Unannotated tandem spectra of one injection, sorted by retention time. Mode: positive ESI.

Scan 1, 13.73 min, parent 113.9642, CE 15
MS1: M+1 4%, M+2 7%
(106.858,509)
(109.950,341)
(111.081,1000)

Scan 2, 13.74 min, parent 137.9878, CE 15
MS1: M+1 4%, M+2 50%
(103.474,622)
(107.659,1000)

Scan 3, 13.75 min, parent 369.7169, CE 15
(124.089,508)
(156.040,338)
(158.928,323)
(162.056,492)
(207.208,508)
(214.842,446)
(221.883,461)
(222.798,431)
(232.160,1000)
(240.841,369)
(258.843,492)
(268.804,646)
(269.845,600)
(270.318,306)
(272.064,354)
(278.315,523)
(289.861,306)
(311.752,308)
(311.833,461)
(328.882,695)
(328.894,354)
(366.173,539)

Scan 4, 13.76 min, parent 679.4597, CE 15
(110.072,235)
(196.175,1000)
(229.083,147)
(244.065,161)
(246.208,203)
(251.160,203)
(322.179,221)
(436.373,378)
(496.332,212)
(517.835,318)
(520.795,244)
(535.780,180)
(557.289,161)
(578.485,212)
(581.190,157)
(609.338,166)
(610.081,212)
(617.348,203)
(632.335,313)
(640.522,226)
(643.816,175)
(651.762,212)

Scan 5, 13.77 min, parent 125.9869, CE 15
(105.202,115)
(105.657,1000)

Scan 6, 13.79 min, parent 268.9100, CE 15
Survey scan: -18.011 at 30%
(101.043,724)
(116.159,358)
(132.906,1000)
(133.914,276)
(135.905,374)
(148.924,276)
(149.908,455)
(149.984,227)
(155.162,211)
(160.118,268)
(167.918,268)
(175.076,317)
(175.792,521)
(180.921,236)
(182.935,232)
(183.940,276)
(191.907,260)
(210.877,252)
(211.905,293)
(220.884,374)
(232.834,219)
(253.965,455)

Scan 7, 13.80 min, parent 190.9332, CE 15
(107.960,1000)
(111.012,274)
(111.970,242)
(129.936,290)
(135.042,516)
(152.906,226)
(168.916,742)
(168.926,387)

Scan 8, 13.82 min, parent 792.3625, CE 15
(120.083,329)
(185.054,356)
(211.112,507)
(381.682,726)
(416.749,849)
(446.884,520)
(452.325,452)
(527.585,383)
(641.942,1000)
(653.219,657)
(667.898,383)
(671.410,329)
(692.561,767)
(699.891,356)
(702.391,520)
(702.567,835)
(722.951,356)
(751.276,411)
(763.161,370)
(769.866,370)
(778.808,548)
(783.024,890)

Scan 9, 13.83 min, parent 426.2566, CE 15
(114.961,726)
(129.102,569)
(156.078,588)
(170.930,569)
(194.843,510)
(204.117,1000)
(250.814,667)
(264.795,471)
(264.809,667)
(272.318,627)
(282.306,588)
(282.879,488)
(284.783,667)
(295.199,529)
(295.845,569)
(299.789,431)
(328.760,765)
(329.773,588)
(366.202,549)
(368.829,510)
(398.681,569)
(414.270,627)

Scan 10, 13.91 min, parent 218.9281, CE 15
(114.980,149)
(118.921,1000)
(120.953,901)
(121.956,155)
(124.022,168)
(128.061,267)
(136.931,653)
(138.964,822)
(139.914,175)
(142.923,228)
(152.162,149)
(158.972,178)
(180.960,149)
(190.084,208)

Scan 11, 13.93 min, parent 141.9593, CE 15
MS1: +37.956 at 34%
(112.947,772)
(115.904,1000)
(128.844,652)
(130.046,855)

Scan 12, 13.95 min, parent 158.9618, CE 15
(142.066,1000)

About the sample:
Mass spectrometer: Waters SYNAPT G2-S
